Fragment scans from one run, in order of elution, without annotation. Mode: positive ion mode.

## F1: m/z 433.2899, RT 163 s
STRONG, >50%: 433.292
MEDIUM, 15-50%: 301.216
WEAK, <15%: 183.093; 273.172; 302.215; 305.198; 370.708; 389.307

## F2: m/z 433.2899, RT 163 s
STRONG, >50%: 301.212; 302.215
MEDIUM, 15-50%: 155.065; 433.290
WEAK, <15%: 57.067; 140.076; 183.092; 211.125; 273.178; 274.184; 302.720; 303.219; 303.321; 319.217

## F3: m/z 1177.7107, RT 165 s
STRONG, >50%: 1177.711
WEAK, <15%: 473.255; 670.084; 680.362; 864.494; 959.530; 976.601; 1064.622; 1148.808; 1170.344; 1174.380

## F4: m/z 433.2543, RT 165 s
STRONG, >50%: 433.256
WEAK, <15%: 81.033; 82.039; 183.097; 184.099; 211.126; 245.117; 263.124; 264.126; 273.146; 291.162; 301.215; 335.218; 353.225

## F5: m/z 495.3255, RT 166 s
STRONG, >50%: 495.328
WEAK, <15%: 123.039; 133.086; 251.162; 325.193; 327.206; 329.165; 341.028; 362.294; 363.275; 385.247; 431.264

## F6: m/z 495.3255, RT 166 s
STRONG, >50%: 495.326
MEDIUM, 15-50%: 325.197
WEAK, <15%: 91.076; 115.078; 183.093; 205.077; 297.172; 307.188; 326.198; 329.074; 333.056; 335.221; 353.230; 431.264

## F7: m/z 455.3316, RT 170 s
STRONG, >50%: 455.334
WEAK, <15%: 455.290

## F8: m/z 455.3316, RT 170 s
STRONG, >50%: 455.335

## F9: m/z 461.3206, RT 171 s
STRONG, >50%: 461.324
MEDIUM, 15-50%: 301.212
WEAK, <15%: 157.819; 183.098; 302.217

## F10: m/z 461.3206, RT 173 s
STRONG, >50%: 301.212
MEDIUM, 15-50%: 81.032; 183.103; 291.152; 302.218; 361.230
WEAK, <15%: 193.118; 239.170; 263.131; 267.149; 273.148; 301.187; 303.211; 349.233

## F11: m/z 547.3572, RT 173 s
STRONG, >50%: 269.132
MEDIUM, 15-50%: 270.144; 301.213; 325.199; 389.208
WEAK, <15%: 183.098; 353.237; 406.227; 415.245; 464.354; 480.246; 544.594

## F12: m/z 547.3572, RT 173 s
STRONG, >50%: 269.136
MEDIUM, 15-50%: 245.111; 270.136; 301.217; 325.201; 387.214
WEAK, <15%: 149.130; 298.166; 339.214; 353.224; 361.446; 377.187; 387.244; 388.213

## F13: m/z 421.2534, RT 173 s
STRONG, >50%: 223.113; 377.337; 385.311
WEAK, <15%: 375.209

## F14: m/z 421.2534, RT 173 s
STRONG, >50%: 421.254
MEDIUM, 15-50%: 109.098; 133.086; 183.097
WEAK, <15%: 224.234; 239.143; 239.170; 279.153; 353.226

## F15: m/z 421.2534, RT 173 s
STRONG, >50%: 57.072; 95.073; 164.077; 180.985
MEDIUM, 15-50%: 62.979; 309.333
WEAK, <15%: 421.257

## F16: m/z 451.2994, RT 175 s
STRONG, >50%: 126.060; 144.115; 211.054; 267.106
MEDIUM, 15-50%: 399.339; 448.750
WEAK, <15%: 435.369

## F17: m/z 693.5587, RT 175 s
STRONG, >50%: 693.565
WEAK, <15%: 176.074; 231.130; 309.278; 437.285; 536.316

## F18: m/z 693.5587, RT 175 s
STRONG, >50%: 693.558
WEAK, <15%: 147.115; 149.042; 192.105; 251.130; 264.154; 279.159; 325.190; 336.038; 365.145; 439.270; 525.293; 635.437; 638.342

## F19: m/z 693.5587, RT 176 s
STRONG, >50%: 693.563
WEAK, <15%: 254.179; 353.083; 357.042; 405.313; 470.327; 535.322; 558.064; 608.879; 629.341; 690.799

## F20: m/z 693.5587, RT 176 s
STRONG, >50%: 693.562
WEAK, <15%: 161.113; 181.083; 263.087; 269.129; 347.102; 413.162; 435.229; 461.305; 503.395; 524.356; 647.205; 653.295; 665.409

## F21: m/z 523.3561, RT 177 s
STRONG, >50%: 523.359
MEDIUM, 15-50%: 156.014; 465.338
WEAK, <15%: 137.132; 179.140; 240.930; 243.187; 328.203; 363.283; 411.750; 493.330; 508.414

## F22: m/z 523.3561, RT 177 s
STRONG, >50%: 523.360
MEDIUM, 15-50%: 165.159; 310.303
WEAK, <15%: 81.022; 183.168; 205.083; 240.144; 254.806; 257.236; 269.128; 381.309; 453.309; 459.307; 506.355

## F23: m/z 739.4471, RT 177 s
STRONG, >50%: 739.451
WEAK, <15%: 177.080; 265.990; 397.175; 407.188; 425.208; 426.264; 453.237; 518.964; 600.397; 606.402; 675.210; 675.285

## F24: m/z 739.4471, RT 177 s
STRONG, >50%: 739.454
WEAK, <15%: 249.128; 425.196; 572.300; 611.958; 614.322; 652.432; 655.481; 657.397; 657.449; 658.398; 693.418; 698.390; 703.461

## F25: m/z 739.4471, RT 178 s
STRONG, >50%: 425.206; 739.449
MEDIUM, 15-50%: 97.099; 291.110; 295.152; 407.273; 426.202; 453.236; 455.231; 481.179; 559.494; 567.315; 595.328; 716.334

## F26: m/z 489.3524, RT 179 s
STRONG, >50%: 489.354
MEDIUM, 15-50%: 301.213
WEAK, <15%: 211.126; 302.216; 303.226; 487.074

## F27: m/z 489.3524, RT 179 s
STRONG, >50%: 301.215
MEDIUM, 15-50%: 211.133; 302.217; 489.359
WEAK, <15%: 212.133; 273.187; 302.306; 303.219; 304.245; 380.237

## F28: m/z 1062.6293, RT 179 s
STRONG, >50%: 1062.631
MEDIUM, 15-50%: 198.110
WEAK, <15%: 898.239

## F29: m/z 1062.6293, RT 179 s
STRONG, >50%: 1062.628
WEAK, <15%: 299.101; 440.265; 501.320; 570.416; 582.294; 665.421; 675.418; 794.356; 869.574; 915.700; 921.549; 995.788

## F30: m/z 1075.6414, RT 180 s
STRONG, >50%: 1075.646
WEAK, <15%: 1031.170; 1070.476

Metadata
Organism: Antarctic bacteria
MS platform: Agilent QTOF
Study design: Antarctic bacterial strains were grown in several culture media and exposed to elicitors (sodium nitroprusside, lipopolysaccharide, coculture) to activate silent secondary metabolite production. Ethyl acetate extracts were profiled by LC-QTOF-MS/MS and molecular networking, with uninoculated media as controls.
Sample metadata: medium: M2; treatment: untreated control
Project: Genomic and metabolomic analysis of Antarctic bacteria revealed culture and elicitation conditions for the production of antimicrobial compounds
